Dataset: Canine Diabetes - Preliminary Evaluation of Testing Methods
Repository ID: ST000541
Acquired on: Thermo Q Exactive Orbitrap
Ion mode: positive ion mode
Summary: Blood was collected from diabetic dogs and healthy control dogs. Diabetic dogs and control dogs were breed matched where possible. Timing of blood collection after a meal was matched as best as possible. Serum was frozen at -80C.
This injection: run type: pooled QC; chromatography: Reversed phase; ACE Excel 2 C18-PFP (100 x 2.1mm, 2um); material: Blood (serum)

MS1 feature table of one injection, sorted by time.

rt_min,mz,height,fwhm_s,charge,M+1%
8.88,88.509,1.1e5,5,-,-
8.89,90.506,1.8e5,2,-,-
8.89,90.009,9.8e4,11,-,-
8.90,82.022,6.3e5,4,-,-
8.90,79.018,3.1e5,2,-,-
8.90,77.998,1.3e5,1,-,-
8.90,88.076,2.4e5,80,-,-
8.90,73.532,1.3e5,2,-,-
8.90,82.537,4.4e5,9,-,-
8.91,83.517,2.2e5,1,-,-
8.92,217.107,4.3e5,3,1,13
8.92,102.007,3.0e5,4,-,-
8.92,73.532,1.2e5,1,-,-
8.92,234.133,1.4e5,3,-,-
8.92,345.226,1.3e5,2,1,19
8.92,221.609,9.2e4,3,-,-
8.92,201.096,1.1e5,3,2,26
8.93,363.237,2.1e5,2,1,17
8.93,152.947,1.1e5,119,-,-
8.93,77.999,1.6e5,9,-,-
8.93,91.524,1.5e5,52,-,-
8.94,253.177,2.5e5,2,1,14
8.94,195.174,1.1e5,2,-,-
8.94,177.163,1.1e5,2,-,-
8.94,213.184,1.0e5,2,-,-
8.94,309.226,2.7e5,4,1,20
8.94,95.044,2.6e5,5,-,-
8.94,331.208,2.3e5,5,1,20
8.94,73.532,1.4e5,2,-,-
8.95,105.037,4.2e5,4,-,-
8.95,365.120,1.9e5,2,1,17
8.95,326.253,1.1e5,4,-,-
8.96,83.517,2.2e5,3,-,-
8.96,73.532,1.5e5,3,-,-
8.97,83.517,2.2e5,2,-,-
8.97,82.022,6.1e5,1,-,-
8.98,97.076,1.5e5,45,-,-
8.98,102.142,9.2e4,2,-,-
8.98,129.127,1.4e5,6,1,9
8.98,141.091,1.3e5,12,-,-
9.00,363.237,2.5e5,4,1,27
9.00,83.517,2.3e5,2,-,-
9.00,79.018,3.2e5,2,-,-
9.01,221.609,3.7e5,5,2,25
9.01,104.532,1.7e5,142,-,-
9.01,201.095,1.1e5,2,2,26
9.01,73.532,1.4e5,3,-,-
9.01,82.022,6.0e5,2,-,-
9.02,82.537,4.4e5,18,-,-
9.02,224.185,2.4e5,2,-,-
9.02,153.054,2.2e5,10,-,-
9.02,207.159,5.2e5,2,1,12
9.02,229.141,2.8e5,2,1,10
9.04,83.517,2.2e5,2,-,-
9.04,95.044,2.4e5,4,-,-
9.04,82.022,6.1e5,3,-,-
9.04,82.019,1.2e5,4,-,-
9.05,73.532,1.4e5,2,-,-
9.05,345.226,3.5e5,2,1,19
9.05,380.263,2.3e5,2,1,20
9.05,177.127,9.0e4,3,-,-
9.06,83.517,2.4e5,3,-,-
9.06,102.008,2.5e5,2,-,-
9.07,79.018,2.9e5,5,-,-
9.07,133.032,3.1e5,2,-,-
9.07,73.028,1.2e5,2,-,-
9.08,102.007,3.2e5,11,-,-
9.08,95.044,2.3e5,2,-,-
9.08,156.042,1.3e5,115,-,-
9.10,363.237,2.1e5,2,1,17
9.10,73.532,1.4e5,5,-,-
9.10,77.998,1.5e5,4,-,-
9.11,82.019,1.3e5,2,-,-
9.12,102.006,3.2e5,14,-,-
9.14,77.998,1.4e5,2,-,-
9.15,143.106,1.3e5,19,-,-
9.15,99.014,2.8e5,51,-,-
9.15,183.138,1.1e5,5,-,-
9.16,73.532,1.6e5,2,-,-
9.16,146.499,1.0e5,75,-,-
9.16,90.507,2.4e5,17,-,-
9.16,88.509,1.3e5,8,-,-
9.16,223.130,1.2e5,4,-,-
9.16,269.135,1.0e5,10,1,11
9.17,177.127,2.0e5,3,1,16
9.18,79.018,3.3e5,4,-,-
9.18,83.517,2.4e5,5,-,-
9.18,77.999,1.6e5,2,-,-
9.18,109.042,2.6e5,30,-,-
9.18,129.091,1.0e5,27,-,-
9.18,95.044,2.7e5,4,-,-
9.18,199.130,1.5e5,3,-,-
9.18,265.081,9.8e4,2,-,-
9.19,277.053,2.7e5,2,1,11
9.19,79.018,2.8e5,2,-,-
9.19,177.148,9.4e4,3,-,-
9.19,186.018,1.9e5,140,-,-
9.22,79.018,2.6e5,1,-,-
9.22,175.573,2.5e5,3,2,15
9.22,95.044,2.5e5,3,-,-
